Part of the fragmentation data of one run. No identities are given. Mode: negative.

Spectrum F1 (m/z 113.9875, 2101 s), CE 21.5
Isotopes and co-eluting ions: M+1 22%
strong (>30%): 69.9976 68.9942
medium (5-30%): 113.9875 59.0486
weak (<5%): 97.9297

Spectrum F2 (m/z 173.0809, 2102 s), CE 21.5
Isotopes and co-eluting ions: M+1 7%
strong (>30%): 173.0809 111.0801
medium (5-30%): 129.8779 112.9840 59.0121

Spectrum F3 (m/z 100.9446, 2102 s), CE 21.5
strong (>30%): 100.9445
weak (<5%): 53.0509

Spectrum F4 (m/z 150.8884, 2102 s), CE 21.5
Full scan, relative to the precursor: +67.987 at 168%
strong (>30%): 150.8885 118.8983
medium (5-30%): 107.0485 93.0329 92.9272
weak (<5%): 124.1461

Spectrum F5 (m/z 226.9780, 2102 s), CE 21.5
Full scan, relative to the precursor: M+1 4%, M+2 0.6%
strong (>30%): 112.9841
medium (5-30%): 68.9942

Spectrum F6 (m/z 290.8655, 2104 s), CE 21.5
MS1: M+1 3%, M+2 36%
strong (>30%): 258.8756
medium (5-30%): 164.8881

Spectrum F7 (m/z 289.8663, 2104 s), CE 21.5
strong (>30%): 257.8762
medium (5-30%): 163.8890

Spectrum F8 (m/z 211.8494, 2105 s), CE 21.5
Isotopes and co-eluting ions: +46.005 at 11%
strong (>30%): 180.8583 179.8582
medium (5-30%): 211.8476 118.9228

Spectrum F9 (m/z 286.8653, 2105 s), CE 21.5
strong (>30%): 254.8752
medium (5-30%): 160.8875 112.9840

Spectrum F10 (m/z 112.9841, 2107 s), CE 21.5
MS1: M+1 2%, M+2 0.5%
strong (>30%): 68.9942
medium (5-30%): 112.9842

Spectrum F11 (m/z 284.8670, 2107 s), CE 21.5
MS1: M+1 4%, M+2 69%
strong (>30%): 252.8767
medium (5-30%): 158.8896 112.9841

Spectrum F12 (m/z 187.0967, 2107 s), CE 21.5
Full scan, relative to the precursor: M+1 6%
strong (>30%): 187.0966 159.8928 125.0958
medium (5-30%): 158.8922 143.8978 142.8971 115.9193
weak (<5%): 184.7872 143.0700 131.9268

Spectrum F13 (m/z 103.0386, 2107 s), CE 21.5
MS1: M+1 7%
strong (>30%): 59.0486 57.0330
medium (5-30%): 103.0385 69.0555

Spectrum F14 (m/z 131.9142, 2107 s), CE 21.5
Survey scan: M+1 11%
strong (>30%): 115.9193
medium (5-30%): 99.9243
weak (<5%): 100.9318

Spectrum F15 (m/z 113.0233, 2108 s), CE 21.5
strong (>30%): 68.9942

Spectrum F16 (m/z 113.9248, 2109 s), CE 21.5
strong (>30%): 113.9249 69.9976 68.9942
medium (5-30%): 70.9003
weak (<5%): 97.9299 59.0487

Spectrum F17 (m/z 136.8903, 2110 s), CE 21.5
strong (>30%): 136.8904
medium (5-30%): 93.0442 93.0330
weak (<5%): 50.0347

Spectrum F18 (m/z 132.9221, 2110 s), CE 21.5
strong (>30%): 115.9193
medium (5-30%): 132.9220 100.9322

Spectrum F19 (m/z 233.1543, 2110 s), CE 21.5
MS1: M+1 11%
strong (>30%): 233.1542
medium (5-30%): 201.9400 200.9393 159.8926 158.8925 157.8843 138.9987 112.9843 70.8997
weak (<5%): 200.8426 188.9420 173.1180 158.8827

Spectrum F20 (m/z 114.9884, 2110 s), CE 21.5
strong (>30%): 99.9243 68.9942
medium (5-30%): 114.9881 97.9298 93.0065

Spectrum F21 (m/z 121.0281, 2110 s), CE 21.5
strong (>30%): 121.0281
medium (5-30%): 70.9388 70.9346
weak (<5%): 57.9721

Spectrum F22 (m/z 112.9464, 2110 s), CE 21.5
strong (>30%): 68.9942

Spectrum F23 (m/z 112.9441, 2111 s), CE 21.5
strong (>30%): 68.9942

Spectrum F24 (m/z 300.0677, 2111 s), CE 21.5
strong (>30%): 112.9842
medium (5-30%): 263.8897 255.9283 254.9199 243.9288 231.9308 211.9394 187.9411
weak (<5%): 294.7873 236.0676 131.9928 118.9233

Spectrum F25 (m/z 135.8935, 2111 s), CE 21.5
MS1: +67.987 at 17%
strong (>30%): 135.8934
medium (5-30%): 104.4851 70.5175 70.5132
weak (<5%): 74.9288 72.8941 66.4682 50.1053 50.0919

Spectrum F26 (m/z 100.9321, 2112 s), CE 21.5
strong (>30%): 100.9321
medium (5-30%): 70.9145

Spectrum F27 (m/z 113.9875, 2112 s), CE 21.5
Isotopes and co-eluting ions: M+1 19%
strong (>30%): 69.9976 68.9942
medium (5-30%): 113.9874 97.9298 59.0486

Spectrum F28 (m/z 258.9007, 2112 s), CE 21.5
strong (>30%): 200.8582 164.8882

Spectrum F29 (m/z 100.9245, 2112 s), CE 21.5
strong (>30%): 100.9245
weak (<5%): 94.9796

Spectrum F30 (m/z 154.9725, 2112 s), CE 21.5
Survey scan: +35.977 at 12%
strong (>30%): 112.9842
medium (5-30%): 68.9942 60.9856 58.9900

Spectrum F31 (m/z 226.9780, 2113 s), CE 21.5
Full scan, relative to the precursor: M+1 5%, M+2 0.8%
strong (>30%): 112.9842
medium (5-30%): 68.9942

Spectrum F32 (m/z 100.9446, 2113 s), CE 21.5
strong (>30%): 100.9445 100.9320 100.9244 99.9243

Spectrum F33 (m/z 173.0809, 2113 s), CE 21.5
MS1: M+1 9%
strong (>30%): 173.0808 111.0803
medium (5-30%): 112.9841 78.9529 59.0123

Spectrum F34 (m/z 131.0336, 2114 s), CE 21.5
strong (>30%): 113.9247 99.9241 87.0435
medium (5-30%): 85.0645

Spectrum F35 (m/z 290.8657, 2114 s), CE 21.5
strong (>30%): 258.8755
medium (5-30%): 164.8880

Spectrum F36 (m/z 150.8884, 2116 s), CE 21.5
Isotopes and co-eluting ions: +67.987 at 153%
strong (>30%): 150.8885 118.8983
medium (5-30%): 145.9315 93.0332

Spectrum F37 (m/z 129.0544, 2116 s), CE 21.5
strong (>30%): 99.9243 85.0280 71.2065 71.2031 71.1979 51.2441
medium (5-30%): 122.5712

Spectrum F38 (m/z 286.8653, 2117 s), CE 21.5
strong (>30%): 254.8753
medium (5-30%): 286.8650 160.8876 112.9842

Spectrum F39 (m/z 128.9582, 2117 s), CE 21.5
strong (>30%): 111.0433 85.0280 56.9995

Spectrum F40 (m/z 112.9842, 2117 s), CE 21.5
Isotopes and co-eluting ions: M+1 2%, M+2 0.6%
strong (>30%): 68.9942
medium (5-30%): 112.9842

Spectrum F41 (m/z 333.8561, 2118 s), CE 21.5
strong (>30%): 243.8240
medium (5-30%): 328.3489 242.8162 197.9634 129.9742 53.0449

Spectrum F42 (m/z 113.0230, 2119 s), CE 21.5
strong (>30%): 68.9942

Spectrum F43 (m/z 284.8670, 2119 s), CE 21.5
strong (>30%): 252.8768
medium (5-30%): 158.8895 112.9841
weak (<5%): 284.8668

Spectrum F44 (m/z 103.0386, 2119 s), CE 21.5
strong (>30%): 57.0330
medium (5-30%): 103.0386 100.9244 59.0486

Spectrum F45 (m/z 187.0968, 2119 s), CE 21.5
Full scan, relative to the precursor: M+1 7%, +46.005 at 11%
strong (>30%): 187.0968 159.8928 125.0958
medium (5-30%): 158.8920 143.8979 142.8966 115.9196 99.9245 70.8970 70.8928
weak (<5%): 143.9075

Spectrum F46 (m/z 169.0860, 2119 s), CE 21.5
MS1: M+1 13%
strong (>30%): 169.0859 125.0958
medium (5-30%): 128.8811 125.0593 71.0488

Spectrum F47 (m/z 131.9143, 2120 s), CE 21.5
strong (>30%): 115.9192
medium (5-30%): 99.9242
weak (<5%): 100.9323

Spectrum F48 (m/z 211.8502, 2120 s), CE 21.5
strong (>30%): 180.8582 179.8582
medium (5-30%): 211.8484 118.9228 71.0268

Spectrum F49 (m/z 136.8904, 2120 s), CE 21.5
strong (>30%): 136.8904
medium (5-30%): 93.0443 93.0327

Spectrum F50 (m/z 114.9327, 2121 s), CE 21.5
strong (>30%): 114.9327 99.9243 68.9942
medium (5-30%): 97.9297 70.9185
weak (<5%): 84.0863

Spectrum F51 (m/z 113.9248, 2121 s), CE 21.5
strong (>30%): 113.9247 69.9975 68.9942
medium (5-30%): 97.9298

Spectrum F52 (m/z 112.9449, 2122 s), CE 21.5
strong (>30%): 68.9942

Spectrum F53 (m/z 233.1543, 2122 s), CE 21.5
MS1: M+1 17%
strong (>30%): 233.1543
medium (5-30%): 201.9400 200.9392 188.9415 159.8928 158.8926 157.8843 138.9987 112.9840
weak (<5%): 174.8866 158.8826 83.0488 70.9002 70.8962

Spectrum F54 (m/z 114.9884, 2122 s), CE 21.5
strong (>30%): 99.9243 68.9942
medium (5-30%): 114.9883 97.9297 59.0122

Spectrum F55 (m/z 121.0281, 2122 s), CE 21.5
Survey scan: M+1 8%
strong (>30%): 121.0282
medium (5-30%): 70.9935 70.9892

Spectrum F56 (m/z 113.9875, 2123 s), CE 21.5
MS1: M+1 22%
strong (>30%): 69.9976 68.9942
medium (5-30%): 113.9878
weak (<5%): 97.9297

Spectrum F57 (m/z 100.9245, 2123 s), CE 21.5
strong (>30%): 100.9244
weak (<5%): 59.9647

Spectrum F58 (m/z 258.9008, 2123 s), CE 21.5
strong (>30%): 200.8582 164.8880
weak (<5%): 99.9239

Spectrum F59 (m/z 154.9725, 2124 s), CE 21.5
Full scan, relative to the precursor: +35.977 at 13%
strong (>30%): 112.9842
medium (5-30%): 68.9941 60.9856 58.9900

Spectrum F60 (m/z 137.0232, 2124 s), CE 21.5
strong (>30%): 137.0232 93.0443 93.0332
medium (5-30%): 121.9494 72.0724

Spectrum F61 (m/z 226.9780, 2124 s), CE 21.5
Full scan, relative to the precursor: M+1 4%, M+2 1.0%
strong (>30%): 112.9841
medium (5-30%): 68.9942

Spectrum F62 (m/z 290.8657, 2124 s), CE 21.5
strong (>30%): 258.8756
medium (5-30%): 164.8880

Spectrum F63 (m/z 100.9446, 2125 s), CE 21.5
strong (>30%): 100.9445
weak (<5%): 62.0836

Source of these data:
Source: Solanum lycopersicum
Mass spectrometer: Thermo Q Exactive Plus Orbitrap
Run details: strain: Moneymaker; material: roots; treatment: hypoxia (48 h waterlogging); method: C30 reversed phase, negative mode; extract: isopropanol/chloroform/methanol lipid extraction
Title: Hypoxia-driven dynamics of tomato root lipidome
